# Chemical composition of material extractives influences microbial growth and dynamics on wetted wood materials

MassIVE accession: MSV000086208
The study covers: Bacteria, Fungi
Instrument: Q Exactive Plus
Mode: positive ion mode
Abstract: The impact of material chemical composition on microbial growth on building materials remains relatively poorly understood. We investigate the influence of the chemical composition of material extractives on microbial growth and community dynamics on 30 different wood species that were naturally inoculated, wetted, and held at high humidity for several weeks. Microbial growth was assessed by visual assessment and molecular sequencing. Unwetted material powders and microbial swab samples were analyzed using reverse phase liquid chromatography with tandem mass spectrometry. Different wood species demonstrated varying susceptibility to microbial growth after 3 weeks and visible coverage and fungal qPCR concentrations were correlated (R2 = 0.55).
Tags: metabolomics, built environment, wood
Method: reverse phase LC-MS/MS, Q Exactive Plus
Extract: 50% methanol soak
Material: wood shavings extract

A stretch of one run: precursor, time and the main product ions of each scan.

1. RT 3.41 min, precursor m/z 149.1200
mz_values = np.array([59.0493, 65.0383, 73.0647, 74.0679, 84.9594, 89.9399, 104.0086, 105.0330, 121.0283, 122.0188, 130.9663, 132.0034])
intensity_values = np.array([64, 3, 100, 4, 4, 6, 6, 5, 20, 6, 12, 18])

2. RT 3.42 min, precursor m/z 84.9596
mz_values = np.array([56.9649, 57.0336, 67.0166, 67.0541, 84.9594])
intensity_values = np.array([100, 23, 30, 50, 27])

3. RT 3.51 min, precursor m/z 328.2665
mz_values = np.array([75.0261, 93.0366, 98.9841, 117.0731, 137.0598, 233.0378, 278.1783, 286.2198])
intensity_values = np.array([70, 5, 100, 6, 3, 4, 3, 14])

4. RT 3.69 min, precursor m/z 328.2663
mz_values = np.array([75.0260, 93.0365, 98.9841, 117.0728, 137.0598, 250.9995, 286.1902, 286.2195])
intensity_values = np.array([88, 5, 100, 15, 17, 5, 3, 16])

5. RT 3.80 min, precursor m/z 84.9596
mz_values = np.array([56.9647, 64.0789, 67.0165, 67.0542])
intensity_values = np.array([100, 16, 20, 30])

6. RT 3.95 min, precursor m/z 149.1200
mz_values = np.array([59.0493, 65.0384, 72.9370, 73.0647, 80.9924, 84.9597, 87.0438, 89.9398, 93.0333, 104.0086, 105.0332, 112.9556, 113.9398, 113.9635, 121.0284, 122.0190, 130.9664, 132.0035])
intensity_values = np.array([50, 5, 4, 100, 4, 12, 5, 15, 5, 14, 10, 4, 8, 6, 37, 10, 26, 31])

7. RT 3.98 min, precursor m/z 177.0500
mz_values = np.array([55.9347, 70.9578, 75.0261, 81.0334, 89.9398, 96.9609, 107.9503, 113.9636, 114.9714, 117.9346, 118.0318, 128.9506, 135.9452, 141.9583, 149.0232, 150.0266, 158.9612, 159.9459])
intensity_values = np.array([5, 4, 3, 3, 4, 25, 5, 8, 7, 10, 5, 22, 8, 4, 100, 6, 6, 4])

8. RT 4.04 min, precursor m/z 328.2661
mz_values = np.array([75.0260, 98.9841, 117.0729, 129.0914, 143.1161, 167.0700, 286.2209])
intensity_values = np.array([86, 100, 13, 5, 3, 8, 11])

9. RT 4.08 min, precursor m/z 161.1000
mz_values = np.array([56.9423, 72.9370, 74.0419, 75.0260, 76.0256, 84.9596, 92.0524, 97.9687, 98.9612, 99.9689, 101.0596, 105.0699, 113.9635, 114.9563, 114.9659, 115.9637, 116.9717, 117.0701, 117.9794, 118.0316, 125.9864, 133.0646, 136.0425, 141.9586])
intensity_values = np.array([4, 10, 9, 33, 4, 100, 30, 22, 18, 32, 11, 4, 89, 11, 9, 11, 3, 12, 19, 59, 12, 71, 9, 8])

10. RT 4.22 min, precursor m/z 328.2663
mz_values = np.array([75.0260, 76.0256, 93.0362, 98.9840, 117.0731, 130.0945, 154.9049, 246.8625, 264.8743, 286.2196, 292.3232])
intensity_values = np.array([100, 3, 4, 94, 12, 4, 3, 4, 3, 7, 4])

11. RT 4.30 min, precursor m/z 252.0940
mz_values = np.array([59.0493, 97.1104, 101.0596, 105.0332, 120.0568, 121.0604, 149.0233, 149.0594, 150.0266, 152.0465, 163.0754, 177.0546, 178.0580, 193.9180, 194.9413])
intensity_values = np.array([8, 4, 5, 10, 100, 6, 87, 7, 9, 5, 23, 29, 6, 4, 7])

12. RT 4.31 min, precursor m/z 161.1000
mz_values = np.array([56.9424, 72.9371, 75.0260, 84.9596, 92.0526, 97.9688, 98.9613, 99.9690, 101.0597, 113.9636, 114.9563, 114.9651, 115.9638, 116.9717, 117.0700, 117.9796, 118.0317, 119.0317, 125.9861, 133.0646, 134.0681, 136.0422, 141.9583])
intensity_values = np.array([4, 9, 35, 100, 18, 13, 13, 21, 11, 56, 5, 10, 7, 4, 10, 11, 41, 3, 7, 62, 3, 4, 4])

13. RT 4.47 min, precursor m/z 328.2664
mz_values = np.array([75.0259, 93.0365, 98.9840, 117.0728, 147.8799, 170.0569, 236.9817, 286.2193])
intensity_values = np.array([65, 3, 100, 5, 3, 4, 4, 15])

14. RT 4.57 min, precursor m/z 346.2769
mz_values = np.array([75.0259, 85.0283, 93.0364, 117.0729, 151.0392, 153.0542, 185.0807, 230.2104, 242.2305, 286.2190, 287.2225, 304.2296])
intensity_values = np.array([100, 4, 10, 16, 4, 17, 32, 4, 5, 68, 5, 29])

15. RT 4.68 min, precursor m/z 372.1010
mz_values = np.array([73.0468, 101.0595, 111.0439, 194.0205, 209.0443, 210.0472])
intensity_values = np.array([13, 6, 7, 9, 100, 15])

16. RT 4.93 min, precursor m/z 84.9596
mz_values = np.array([56.9648, 57.0337, 64.9470, 67.0540, 84.9594])
intensity_values = np.array([100, 22, 20, 68, 38])

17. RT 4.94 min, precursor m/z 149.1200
mz_values = np.array([59.0493, 65.0384, 73.0647, 84.9594, 87.0441, 89.9397, 93.0333, 104.0085, 105.0333, 112.9554, 113.9401, 113.9633, 121.0283, 122.0189, 130.9663, 131.0490, 132.0034])
intensity_values = np.array([49, 5, 100, 6, 3, 16, 5, 13, 10, 6, 7, 5, 37, 9, 24, 5, 29])

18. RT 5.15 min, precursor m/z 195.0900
mz_values = np.array([71.0126, 81.0334, 82.0367, 83.9296, 85.0283, 85.9451, 89.0596, 107.0490, 108.9615, 109.0283, 109.9584, 113.0594, 113.9403, 113.9636, 125.9641, 126.9718, 127.0387, 131.9507, 135.0442, 141.0546, 154.9666, 161.0957, 163.0388, 163.0752, 167.0701, 177.0908, 177.1633, 195.0876])
intensity_values = np.array([3, 100, 4, 4, 5, 4, 10, 3, 6, 37, 6, 4, 9, 5, 4, 8, 4, 4, 6, 5, 12, 3, 8, 31, 4, 21, 4, 6])

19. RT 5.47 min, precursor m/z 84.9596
mz_values = np.array([56.9648, 57.0336, 67.0163, 67.0542, 84.9597])
intensity_values = np.array([100, 16, 25, 37, 25])

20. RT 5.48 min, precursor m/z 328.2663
mz_values = np.array([75.0260, 98.9841, 117.0730, 246.8637, 284.8727, 286.2195])
intensity_values = np.array([71, 100, 7, 3, 4, 11])

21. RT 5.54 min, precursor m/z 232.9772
mz_values = np.array([72.9371, 79.9107, 83.0487, 96.0676, 99.9604, 111.0439, 111.1168, 117.9711, 123.0442, 155.0698, 173.0807, 194.9406, 199.0961, 217.1069])
intensity_values = np.array([4, 3, 4, 3, 4, 21, 4, 5, 3, 38, 65, 17, 6, 100])

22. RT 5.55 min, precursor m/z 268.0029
mz_values = np.array([71.0531, 98.9841, 151.0745, 161.0954, 177.0906, 192.9946, 194.9739, 195.1016, 208.9902, 236.9846])
intensity_values = np.array([3, 26, 6, 4, 58, 19, 6, 100, 4, 6])

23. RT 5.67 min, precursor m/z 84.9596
mz_values = np.array([56.9649, 57.0336, 67.0166, 67.0543, 84.9595])
intensity_values = np.array([100, 27, 42, 39, 35])

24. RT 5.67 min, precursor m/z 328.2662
mz_values = np.array([75.0260, 98.9841, 117.0727, 169.8418, 174.8687, 304.2280])
intensity_values = np.array([64, 100, 15, 3, 3, 4])

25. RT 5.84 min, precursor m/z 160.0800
mz_values = np.array([56.9424, 72.9370, 74.0420, 75.0260, 92.0524, 97.9686, 113.9635, 118.0317, 127.9790, 128.9507, 133.0645, 136.0424, 141.9584])
intensity_values = np.array([8, 14, 4, 18, 14, 22, 100, 27, 8, 3, 13, 4, 11])

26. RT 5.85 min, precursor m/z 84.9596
mz_values = np.array([56.9649, 67.0165, 67.0542, 84.9595])
intensity_values = np.array([100, 19, 41, 29])

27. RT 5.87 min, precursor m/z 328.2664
mz_values = np.array([75.0260, 98.9841, 117.0728, 129.1017, 272.9686, 286.2197])
intensity_values = np.array([80, 100, 14, 4, 3, 7])

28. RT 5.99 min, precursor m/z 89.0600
mz_values = np.array([56.9650, 61.0287, 70.0651, 72.0443, 72.0807, 89.0596])
intensity_values = np.array([61, 100, 53, 61, 31, 14])

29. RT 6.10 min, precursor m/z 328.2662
mz_values = np.array([75.0259, 93.0367, 98.9839, 117.0729, 286.2202, 297.1177])
intensity_values = np.array([76, 5, 100, 4, 16, 3])

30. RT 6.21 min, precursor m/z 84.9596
mz_values = np.array([56.9649, 57.0335, 67.0541, 84.9592])
intensity_values = np.array([100, 89, 62, 50])

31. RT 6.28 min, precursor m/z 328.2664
mz_values = np.array([75.0260, 93.0365, 98.9840, 117.0729, 246.8622, 286.2202])
intensity_values = np.array([66, 5, 100, 6, 4, 12])

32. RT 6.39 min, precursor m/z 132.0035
mz_values = np.array([68.8809, 70.0035, 70.0067, 72.9370, 73.0647, 75.0260, 78.9988, 79.9966, 87.0443, 88.0042, 89.0018, 90.1110, 96.9374, 106.1237, 113.9634, 115.1546, 115.9641, 117.9594])
intensity_values = np.array([7, 5, 5, 100, 14, 27, 8, 7, 8, 14, 8, 5, 7, 7, 71, 39, 34, 9])

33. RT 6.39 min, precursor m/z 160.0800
mz_values = np.array([56.9424, 72.9371, 74.0419, 75.0259, 92.0524, 92.9174, 97.0325, 97.9687, 98.9185, 101.0059, 103.0083, 104.0289, 105.0704, 106.1220, 113.9635, 115.1472, 115.1566, 118.0317, 118.8376, 120.1046, 127.9793, 133.0645, 136.0425, 141.9587])
intensity_values = np.array([8, 13, 3, 24, 22, 4, 4, 21, 4, 3, 4, 3, 4, 4, 100, 5, 22, 38, 3, 4, 7, 13, 8, 12])

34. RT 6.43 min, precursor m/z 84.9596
mz_values = np.array([56.9650, 57.0338, 67.0544, 70.1030, 84.9596])
intensity_values = np.array([100, 85, 68, 39, 60])

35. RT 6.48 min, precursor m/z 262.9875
mz_values = np.array([80.0534, 141.1071, 160.1821, 191.0338, 195.1605, 245.0817])
intensity_values = np.array([9, 11, 11, 100, 10, 22])

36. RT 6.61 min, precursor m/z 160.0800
mz_values = np.array([55.9345, 56.9424, 72.9370, 74.0420, 75.0259, 92.0524, 97.9686, 101.0594, 113.9635, 118.0316, 127.9794, 128.9505, 133.0646, 136.0421, 141.9584])
intensity_values = np.array([3, 8, 14, 5, 33, 24, 25, 3, 100, 45, 5, 3, 13, 7, 11])

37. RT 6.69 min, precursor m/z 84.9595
mz_values = np.array([50.0357, 56.9649, 57.0336, 67.0541])
intensity_values = np.array([53, 100, 88, 88])

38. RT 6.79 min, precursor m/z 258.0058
mz_values = np.array([54.9365, 57.9622, 113.9640, 137.0595, 158.9738, 161.0593, 209.0441, 216.9790, 234.9897, 250.9696, 258.0058])
intensity_values = np.array([4, 5, 5, 5, 11, 5, 9, 12, 100, 5, 8])

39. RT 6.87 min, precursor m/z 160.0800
mz_values = np.array([55.9345, 56.9425, 72.9370, 74.0420, 75.0259, 81.0333, 90.9474, 92.0524, 93.0362, 96.9607, 97.9686, 113.9635, 117.0703, 117.9591, 118.0316, 127.9792, 133.0645, 136.0420, 141.9584, 149.0596])
intensity_values = np.array([3, 9, 15, 9, 53, 4, 3, 45, 4, 3, 21, 100, 5, 3, 79, 7, 15, 13, 12, 3])

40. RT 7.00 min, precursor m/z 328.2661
mz_values = np.array([75.0260, 93.0362, 98.9841, 117.0728, 137.8417, 149.0596, 167.0701, 174.9929, 211.9727, 264.8721, 286.2206])
intensity_values = np.array([77, 4, 100, 14, 4, 4, 14, 5, 3, 3, 6])

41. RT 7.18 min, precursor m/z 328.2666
mz_values = np.array([75.0260, 93.0365, 98.9841, 117.0725, 167.0697, 246.8613, 284.0992, 286.2196, 304.2314, 309.6915])
intensity_values = np.array([57, 5, 100, 11, 11, 5, 3, 11, 4, 4])

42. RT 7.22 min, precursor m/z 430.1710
mz_values = np.array([89.0598, 98.9840, 135.1017, 149.0233, 153.0546, 193.0500, 223.0598, 267.0861, 268.0896])
intensity_values = np.array([4, 24, 18, 18, 3, 15, 100, 5, 5])

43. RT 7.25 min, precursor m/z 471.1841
mz_values = np.array([123.0439, 124.0478, 139.0389, 140.0431, 147.0441, 149.0602, 155.0704, 165.0544, 166.0571, 181.0500, 234.0860, 291.0865, 292.0883, 471.1843])
intensity_values = np.array([49, 4, 100, 4, 11, 4, 4, 21, 4, 6, 5, 18, 4, 16])

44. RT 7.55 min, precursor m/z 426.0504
mz_values = np.array([139.0389, 223.9765, 246.9923, 247.9946, 314.9962, 316.0022, 343.9969, 345.0010])
intensity_values = np.array([8, 31, 100, 8, 9, 12, 82, 8])

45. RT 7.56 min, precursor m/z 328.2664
mz_values = np.array([75.0260, 89.0415, 98.9840, 117.0732, 286.2197, 307.0745])
intensity_values = np.array([83, 4, 100, 15, 7, 3])

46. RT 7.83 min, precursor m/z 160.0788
mz_values = np.array([56.9425, 72.9371, 74.0421, 75.0260, 89.0418, 92.0525, 93.0365, 95.0854, 97.9687, 101.0597, 113.9636, 117.0713, 118.0318, 119.0314, 127.9793, 133.0646, 136.0423, 141.9585, 160.0791])
intensity_values = np.array([6, 8, 12, 64, 4, 49, 4, 4, 14, 4, 62, 3, 100, 3, 4, 17, 18, 9, 3])

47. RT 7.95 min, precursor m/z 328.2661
mz_values = np.array([75.0260, 90.0007, 93.0361, 98.9840, 117.0729, 135.0440, 137.0597, 150.0678, 151.0392, 181.0502, 208.0287, 259.0427, 286.2206])
intensity_values = np.array([78, 4, 6, 100, 5, 4, 18, 32, 4, 5, 4, 4, 14])

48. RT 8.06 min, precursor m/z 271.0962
mz_values = np.array([91.0545, 95.0488, 109.0650, 119.0494, 123.0435, 137.0597, 140.0467, 151.0391, 153.8529, 155.0701, 155.0844, 161.0599, 165.0694, 177.0899, 181.0503, 183.0799, 191.0701, 193.0649, 211.0747, 212.0828, 221.0595, 239.0720, 242.0945, 253.1060, 265.2610])
intensity_values = np.array([10, 9, 8, 14, 11, 34, 14, 10, 7, 10, 10, 9, 62, 8, 17, 77, 30, 31, 100, 14, 29, 12, 10, 8, 7])

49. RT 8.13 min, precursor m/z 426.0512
mz_values = np.array([123.0440, 139.0387, 217.9902, 223.9764, 237.9563, 246.9923, 247.9959, 314.9958, 316.0013, 343.9969, 345.0019])
intensity_values = np.array([6, 16, 5, 27, 5, 100, 8, 7, 10, 79, 7])

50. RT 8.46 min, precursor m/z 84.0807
mz_values = np.array([56.0496, 84.0807])
intensity_values = np.array([69, 100])

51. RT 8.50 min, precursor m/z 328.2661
mz_values = np.array([75.0260, 89.0415, 93.0366, 98.9841, 117.0728, 131.0486, 133.0648, 137.0594, 151.0751, 161.0600, 162.0673, 163.0388, 163.0757, 223.9999, 286.2199, 297.0765, 304.2311])
intensity_values = np.array([92, 5, 13, 100, 7, 3, 4, 25, 4, 6, 21, 3, 3, 4, 17, 26, 5])
